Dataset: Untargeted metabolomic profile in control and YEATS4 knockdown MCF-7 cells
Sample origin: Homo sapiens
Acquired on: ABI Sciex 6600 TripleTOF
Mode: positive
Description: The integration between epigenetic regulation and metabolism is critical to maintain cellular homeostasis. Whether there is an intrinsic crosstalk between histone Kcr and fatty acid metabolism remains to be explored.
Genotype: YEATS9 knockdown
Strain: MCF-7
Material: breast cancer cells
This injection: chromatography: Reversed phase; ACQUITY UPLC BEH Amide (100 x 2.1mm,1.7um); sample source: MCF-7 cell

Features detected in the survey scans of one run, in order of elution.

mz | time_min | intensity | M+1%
276.137 | 4.92 | 2.3e3 | -
198.095 | 4.93 | 1.2e4 | -
338.089 | 4.93 | 4.0e3 | -
348.186 | 4.93 | 2.6e3 | -
110.074 | 4.93 | 2.6e3 | -
156.082 | 4.93 | 2.4e3 | -
326.220 | 4.93 | 1.6e3 | -
307.057 | 4.93 | 1.6e3 | -
213.131 | 4.94 | 5.7e3 | -
606.362 | 4.94 | 2.2e3 | 36
312.203 | 4.94 | 1.8e3 | -
250.997 | 4.94 | 1.4e3 | -
375.114 | 4.94 | 1.4e3 | 18
184.079 | 4.95 | 2.6e3 | -
152.075 | 4.96 | 1.9e3 | -
227.147 | 4.97 | 2.8e3 | -
236.896 | 4.97 | 1.5e3 | -
160.906 | 5.00 | 4.3e3 | -
298.825 | 5.01 | 1.7e3 | -
516.718 | 5.03 | 3.7e3 | -
376.803 | 5.04 | 1.0e4 | -
676.688 | 5.04 | 5.9e3 | 27
370.769 | 5.04 | 5.4e3 | -
294.940 | 5.04 | 5.1e3 | -
286.115 | 5.04 | 3.6e3 | -
295.960 | 5.04 | 1.9e3 | -
695.670 | 5.04 | 1.6e3 | -
844.630 | 5.04 | 1.4e3 | -
191.989 | 5.05 | 1.5e4 | -
316.798 | 5.05 | 1.2e4 | -
472.804 | 5.05 | 1.1e4 | 9
572.767 | 5.05 | 9.3e3 | 17
374.824 | 5.05 | 9.0e3 | -
574.746 | 5.05 | 7.0e3 | 13
258.003 | 5.05 | 5.0e3 | -
512.742 | 5.05 | 5.0e3 | -
179.988 | 5.05 | 4.8e3 | -
774.674 | 5.05 | 4.1e3 | 23
772.701 | 5.05 | 3.8e3 | -
708.705 | 5.05 | 3.6e3 | -
478.760 | 5.05 | 3.0e3 | -
908.632 | 5.05 | 2.6e3 | -
876.609 | 5.05 | 2.5e3 | -
970.646 | 5.05 | 2.3e3 | -
628.824 | 5.05 | 2.2e3 | 30
870.676 | 5.05 | 2.2e3 | -
645.686 | 5.05 | 2.1e3 | -
336.903 | 5.05 | 2.0e3 | -
318.797 | 5.05 | 2.0e3 | -
872.655 | 5.05 | 2.0e3 | -
968.660 | 5.05 | 1.9e3 | -
874.638 | 5.05 | 1.9e3 | -
632.793 | 5.05 | 1.8e3 | -
742.685 | 5.05 | 1.7e3 | -
642.723 | 5.05 | 1.6e3 | -
864.363 | 5.05 | 1.6e3 | -
634.774 | 5.05 | 1.6e3 | -
694.684 | 5.05 | 1.6e3 | -
196.003 | 5.05 | 1.6e3 | -
208.021 | 5.05 | 1.6e3 | -
680.680 | 5.05 | 1.5e3 | -
515.719 | 5.05 | 1.5e3 | -
974.603 | 5.05 | 1.5e3 | -
388.874 | 5.05 | 1.5e3 | -
1072.582 | 5.05 | 1.4e3 | -
643.708 | 5.05 | 1.4e3 | -
740.695 | 5.05 | 1.4e3 | -
636.748 | 5.05 | 1.4e3 | -
242.007 | 5.05 | 1.4e3 | -
594.726 | 5.05 | 1.4e3 | -
412.781 | 5.06 | 1.5e4 | 7
274.863 | 5.06 | 1.4e4 | -
568.807 | 5.06 | 1.2e4 | 14
194.004 | 5.06 | 1.2e4 | -
292.892 | 5.06 | 1.1e4 | -
428.813 | 5.06 | 9.4e3 | -
474.784 | 5.06 | 7.6e3 | -
392.922 | 5.06 | 7.6e3 | 10
180.877 | 5.06 | 6.9e3 | -
510.763 | 5.06 | 6.6e3 | 9
670.750 | 5.06 | 6.5e3 | -
528.869 | 5.06 | 6.3e3 | 20
672.729 | 5.06 | 6.2e3 | -
194.911 | 5.06 | 6.1e3 | -
526.793 | 5.06 | 4.9e3 | -
608.743 | 5.06 | 4.6e3 | -
810.656 | 5.06 | 4.6e3 | -
486.856 | 5.06 | 4.4e3 | -
808.670 | 5.06 | 4.3e3 | -
612.713 | 5.06 | 4.3e3 | -
666.786 | 5.06 | 4.1e3 | -
770.714 | 5.06 | 4.0e3 | -
289.970 | 5.06 | 4.0e3 | -
712.674 | 5.06 | 3.9e3 | -
812.640 | 5.06 | 3.9e3 | -
225.977 | 5.06 | 3.5e3 | -
350.910 | 5.06 | 3.4e3 | -
584.837 | 5.06 | 3.2e3 | -
706.724 | 5.06 | 3.1e3 | -
766.752 | 5.06 | 2.9e3 | -
387.952 | 5.06 | 2.8e3 | -
806.690 | 5.06 | 2.7e3 | -
626.851 | 5.06 | 2.7e3 | -
910.612 | 5.06 | 2.6e3 | 45
613.705 | 5.06 | 2.5e3 | -
1066.642 | 5.06 | 2.1e3 | -
624.777 | 5.06 | 2.1e3 | -
630.812 | 5.06 | 2.1e3 | 29
1068.619 | 5.06 | 2.0e3 | -
238.921 | 5.06 | 2.0e3 | -
1070.609 | 5.06 | 2.0e3 | -
966.682 | 5.06 | 1.9e3 | -
644.697 | 5.06 | 1.9e3 | -
611.720 | 5.06 | 1.9e3 | -
1008.592 | 5.06 | 1.8e3 | -
218.951 | 5.06 | 1.7e3 | -
792.666 | 5.06 | 1.7e3 | -
661.699 | 5.06 | 1.7e3 | -
1010.587 | 5.06 | 1.6e3 | -
663.678 | 5.06 | 1.6e3 | -
156.047 | 5.06 | 1.6e3 | -
904.666 | 5.06 | 1.6e3 | -
866.713 | 5.06 | 1.5e3 | -
760.667 | 5.06 | 1.5e3 | 68
693.695 | 5.06 | 1.5e3 | -
1064.656 | 5.06 | 1.5e3 | -
811.642 | 5.06 | 1.4e3 | -
794.653 | 5.06 | 1.4e3 | -
813.625 | 5.06 | 1.4e3 | -
276.843 | 5.07 | 8.9e3 | -
570.785 | 5.07 | 8.2e3 | 15
791.285 | 5.07 | 6.1e3 | -
96.930 | 5.07 | 5.5e3 | -
430.811 | 5.07 | 3.9e3 | -
668.767 | 5.07 | 3.6e3 | -
550.699 | 5.07 | 3.2e3 | -
814.614 | 5.07 | 3.1e3 | 39
432.858 | 5.07 | 2.8e3 | -
714.648 | 5.07 | 2.8e3 | 50
648.680 | 5.07 | 2.7e3 | -
566.728 | 5.07 | 2.7e3 | -
468.749 | 5.07 | 2.6e3 | -
454.714 | 5.07 | 2.3e3 | -
748.646 | 5.07 | 2.2e3 | -
906.646 | 5.07 | 2.0e3 | -
278.962 | 5.07 | 1.9e3 | -
750.622 | 5.07 | 1.9e3 | -
615.683 | 5.07 | 1.7e3 | -
664.673 | 5.07 | 1.6e3 | -
752.616 | 5.07 | 1.5e3 | -
580.719 | 5.07 | 1.5e3 | -
533.701 | 5.07 | 1.5e3 | -
534.699 | 5.07 | 1.5e3 | -
1012.560 | 5.07 | 1.4e3 | 48
655.343 | 5.08 | 1.1e4 | 30
576.726 | 5.08 | 1.0e4 | 13
414.761 | 5.08 | 1.0e4 | 7
776.657 | 5.08 | 4.6e3 | -
452.717 | 5.08 | 4.5e3 | -
378.800 | 5.08 | 4.2e3 | -
678.683 | 5.08 | 3.4e3 | -
278.840 | 5.08 | 3.4e3 | -
616.682 | 5.08 | 2.5e3 | -
646.684 | 5.08 | 2.2e3 | 53
846.619 | 5.08 | 1.9e3 | -
596.704 | 5.08 | 1.9e3 | 46
914.581 | 5.08 | 1.9e3 | -
697.664 | 5.08 | 1.8e3 | -
878.608 | 5.08 | 1.7e3 | 53
752.606 | 5.08 | 1.7e3 | -
665.664 | 5.08 | 1.6e3 | -
652.648 | 5.08 | 1.5e3 | -
565.702 | 5.08 | 1.4e3 | -
617.387 | 5.10 | 1.2e4 | 33
514.721 | 5.10 | 6.9e3 | 23
476.763 | 5.10 | 6.2e3 | -
84.913 | 5.10 | 3.9e3 | -
778.647 | 5.10 | 2.6e3 | -
696.665 | 5.10 | 2.1e3 | -
746.646 | 5.10 | 2.0e3 | 49
638.726 | 5.10 | 1.7e3 | -
86.911 | 5.10 | 1.6e3 | -
745.649 | 5.10 | 1.6e3 | -
727.667 | 5.10 | 1.6e3 | -
796.626 | 5.10 | 1.4e3 | -
157.102 | 5.11 | 3.1e3 | -
1059.382 | 5.11 | 1.6e3 | -
252.929 | 5.11 | 1.5e3 | -
279.170 | 5.12 | 1.6e3 | -
218.146 | 5.13 | 8.0e3 | 13
192.108 | 5.13 | 1.7e3 | -
236.896 | 5.13 | 1.5e3 | -
713.267 | 5.16 | 1.0e4 | 61
204.131 | 5.16 | 5.9e3 | -
168.082 | 5.16 | 5.3e3 | -
228.106 | 5.16 | 2.9e3 | -
732.248 | 5.16 | 2.7e3 | 61
95.063 | 5.16 | 2.7e3 | -
694.289 | 5.16 | 2.5e3 | 66
555.095 | 5.17 | 2.3e3 | 26
798.325 | 5.17 | 1.5e3 | 78
296.075 | 5.18 | 2.2e3 | -
166.091 | 5.18 | 2.1e3 | -
144.070 | 5.18 | 1.9e3 | -
554.293 | 5.18 | 1.7e3 | -
217.126 | 5.19 | 1.0e4 | -
76.041 | 5.19 | 2.4e3 | -
840.483 | 5.19 | 2.0e3 | 44
100.042 | 5.19 | 1.6e3 | -
569.256 | 5.22 | 1.6e3 | 25
144.107 | 5.23 | 6.5e3 | 9
320.176 | 5.23 | 2.7e3 | -
449.236 | 5.23 | 2.2e3 | 25
531.299 | 5.23 | 2.1e3 | 30
841.301 | 5.23 | 1.7e3 | 37
607.216 | 5.23 | 1.4e3 | -
133.036 | 5.25 | 2.9e3 | -
288.214 | 5.25 | 2.6e3 | 13
98.978 | 5.27 | 1.5e4 | -
165.060 | 5.27 | 4.2e3 | -
150.063 | 5.27 | 3.6e3 | -
207.105 | 5.27 | 3.1e3 | -
566.218 | 5.27 | 2.4e3 | -
345.029 | 5.27 | 1.6e3 | -
241.164 | 5.28 | 6.3e3 | -
182.087 | 5.28 | 5.8e3 | 12
102.094 | 5.28 | 5.1e3 | -
140.006 | 5.28 | 3.8e3 | -
71.954 | 5.28 | 2.2e3 | -
748.789 | 5.30 | 5.4e3 | 69
455.219 | 5.30 | 3.2e3 | -
208.177 | 5.30 | 2.0e3 | -
577.684 | 5.30 | 1.8e3 | 65
536.187 | 5.30 | 1.6e3 | -
149.028 | 5.31 | 6.0e3 | -
729.810 | 5.31 | 5.1e3 | 73
456.336 | 5.31 | 3.8e3 | 30
217.115 | 5.31 | 2.5e3 | -
988.517 | 5.31 | 2.0e3 | -
327.019 | 5.31 | 2.0e3 | -
130.090 | 5.31 | 1.9e3 | -
147.084 | 5.31 | 1.7e3 | -
84.083 | 5.31 | 1.4e3 | -
148.047 | 5.32 | 6.1e3 | -
250.997 | 5.32 | 4.4e3 | -
826.836 | 5.32 | 3.0e3 | 85
353.949 | 5.32 | 1.9e3 | -
400.235 | 5.32 | 1.6e3 | 28
129.070 | 5.32 | 1.5e3 | -
408.212 | 5.32 | 1.5e3 | -
334.154 | 5.32 | 1.5e3 | -
169.139 | 5.32 | 1.5e3 | -
136.066 | 5.33 | 7.6e3 | -
807.859 | 5.33 | 4.8e3 | 86
295.140 | 5.33 | 4.0e3 | -
743.282 | 5.33 | 3.9e3 | 49
305.136 | 5.33 | 3.3e3 | 20
152.075 | 5.33 | 2.9e3 | -
684.846 | 5.33 | 2.8e3 | 72
389.218 | 5.33 | 1.5e3 | -
714.815 | 5.35 | 6.3e3 | 62
733.794 | 5.35 | 6.2e3 | 69
289.061 | 5.35 | 5.3e3 | -
123.059 | 5.35 | 4.8e3 | -
606.196 | 5.35 | 3.7e3 | 56
205.093 | 5.35 | 3.4e3 | -
160.102 | 5.35 | 2.2e3 | -
725.808 | 5.35 | 1.5e3 | 63
587.218 | 5.36 | 1.0e4 | 53
184.079 | 5.36 | 7.1e3 | 6
245.159 | 5.36 | 5.9e3 | -
1135.478 | 5.36 | 5.0e3 | 50
259.149 | 5.36 | 4.7e3 | -
703.822 | 5.36 | 4.7e3 | 70
438.193 | 5.36 | 4.0e3 | 24
579.232 | 5.36 | 3.0e3 | 57
1028.416 | 5.36 | 2.6e3 | -
558.096 | 5.36 | 2.3e3 | -
234.142 | 5.36 | 2.0e3 | -
598.208 | 5.36 | 1.8e3 | 56
257.134 | 5.36 | 1.5e3 | -
494.293 | 5.36 | 1.5e3 | -
256.079 | 5.38 | 7.7e3 | -
502.127 | 5.38 | 6.9e3 | 25
156.082 | 5.38 | 5.2e3 | -
626.282 | 5.38 | 2.8e3 | 31
375.114 | 5.38 | 2.6e3 | 25
144.070 | 5.38 | 2.2e3 | -
362.116 | 5.38 | 2.2e3 | -
248.133 | 5.38 | 2.2e3 | -
161.097 | 5.38 | 2.2e3 | -
1097.516 | 5.38 | 2.1e3 | 60
258.155 | 5.38 | 2.0e3 | -
446.154 | 5.38 | 1.9e3 | 27
213.131 | 5.38 | 1.9e3 | -
399.160 | 5.38 | 1.8e3 | -
200.111 | 5.38 | 1.8e3 | -
568.237 | 5.38 | 1.7e3 | 66
369.228 | 5.38 | 1.6e3 | 19
198.095 | 5.38 | 1.4e3 | -
68.052 | 5.39 | 1.0e4 | -
175.125 | 5.39 | 7.5e3 | -
227.122 | 5.39 | 3.8e3 | -
443.232 | 5.39 | 3.6e3 | -
481.190 | 5.39 | 2.5e3 | -
155.086 | 5.39 | 2.2e3 | -
335.108 | 5.39 | 2.0e3 | -
173.097 | 5.39 | 1.9e3 | -
217.057 | 5.40 | 1.1e4 | -
188.030 | 5.40 | 5.0e3 | -
464.279 | 5.40 | 4.6e3 | -
128.006 | 5.40 | 3.8e3 | -
169.034 | 5.40 | 2.0e3 | -
239.039 | 5.40 | 1.6e3 | -
201.079 | 5.40 | 1.5e3 | -
143.123 | 5.42 | 1.9e3 | -
301.114 | 5.43 | 1.0e4 | 12
285.140 | 5.43 | 9.4e3 | -
432.189 | 5.43 | 8.5e3 | 23
825.417 | 5.43 | 8.3e3 | 38
694.339 | 5.43 | 5.9e3 | -
215.146 | 5.43 | 4.3e3 | -
323.097 | 5.43 | 3.2e3 | -
330.153 | 5.43 | 2.8e3 | 26
87.057 | 5.43 | 2.8e3 | -
207.996 | 5.43 | 2.3e3 | -
178.093 | 5.43 | 2.2e3 | -
295.114 | 5.43 | 2.1e3 | -
601.217 | 5.43 | 1.7e3 | -
136.051 | 5.44 | 9.0e3 | -
525.307 | 5.44 | 9.0e3 | 35
131.683 | 5.44 | 8.1e3 | -
285.024 | 5.44 | 7.2e3 | -
563.261 | 5.44 | 6.4e3 | -
416.212 | 5.44 | 5.2e3 | -
212.042 | 5.44 | 4.9e3 | -
269.051 | 5.44 | 3.8e3 | -
230.053 | 5.44 | 2.7e3 | -
678.243 | 5.44 | 2.5e3 | -
809.439 | 5.44 | 2.5e3 | -
678.366 | 5.44 | 2.4e3 | 57
115.053 | 5.45 | 8.4e3 | -
279.170 | 5.45 | 3.5e3 | -
249.166 | 5.46 | 2.2e3 | -
144.105 | 5.46 | 2.1e3 | -
152.027 | 5.47 | 5.4e3 | -
203.042 | 5.47 | 4.8e3 | -
158.122 | 5.47 | 4.8e3 | -
672.390 | 5.47 | 3.1e3 | -
277.082 | 5.48 | 4.5e3 | -
174.013 | 5.48 | 4.3e3 | -
345.263 | 5.48 | 3.3e3 | -
126.095 | 5.48 | 2.2e3 | -
375.113 | 5.48 | 2.0e3 | -
371.332 | 5.48 | 1.6e3 | -
1155.555 | 5.48 | 1.5e3 | -
900.423 | 5.48 | 1.5e3 | -
173.098 | 5.49 | 1.5e4 | -
84.047 | 5.49 | 1.3e4 | -
299.063 | 5.49 | 9.0e3 | -
147.081 | 5.49 | 7.6e3 | -
184.080 | 5.49 | 6.1e3 | -
175.125 | 5.49 | 5.7e3 | -
70.067 | 5.49 | 4.8e3 | -
211.113 | 5.49 | 4.3e3 | -
130.054 | 5.49 | 4.2e3 | -
156.081 | 5.49 | 3.5e3 | -
110.074 | 5.49 | 2.9e3 | -
335.108 | 5.50 | 1.4e4 | -
210.091 | 5.50 | 8.1e3 | -
710.166 | 5.50 | 5.6e3 | -
742.344 | 5.50 | 5.1e3 | -
230.194 | 5.50 | 3.5e3 | -
240.024 | 5.50 | 2.7e3 | -
176.045 | 5.50 | 2.2e3 | -
359.254 | 5.50 | 1.6e3 | -
823.862 | 5.50 | 1.4e3 | -
387.088 | 5.52 | 1.5e4 | -
291.987 | 5.52 | 1.1e4 | -
141.989 | 5.52 | 1.0e4 | -
274.922 | 5.53 | 1.3e4 | -
357.077 | 5.53 | 1.1e4 | -
373.994 | 5.53 | 8.4e3 | -
223.996 | 5.53 | 6.7e3 | -
518.003 | 5.53 | 3.5e3 | -
321.999 | 5.54 | 1.1e4 | -
256.025 | 5.54 | 9.4e3 | -
200.075 | 5.54 | 6.0e3 | -
361.992 | 5.54 | 3.7e3 | -
538.007 | 5.54 | 3.1e3 | -
443.999 | 5.54 | 2.7e3 | -
705.982 | 5.54 | 2.6e3 | -
492.062 | 5.56 | 1.3e4 | -
125.025 | 5.56 | 1.2e4 | -
410.055 | 5.56 | 9.3e3 | -
486.011 | 5.56 | 8.0e3 | -
404.005 | 5.56 | 7.0e3 | -
430.122 | 5.56 | 6.5e3 | -
608.014 | 5.56 | 1.9e3 | -
462.050 | 5.57 | 1.2e4 | -
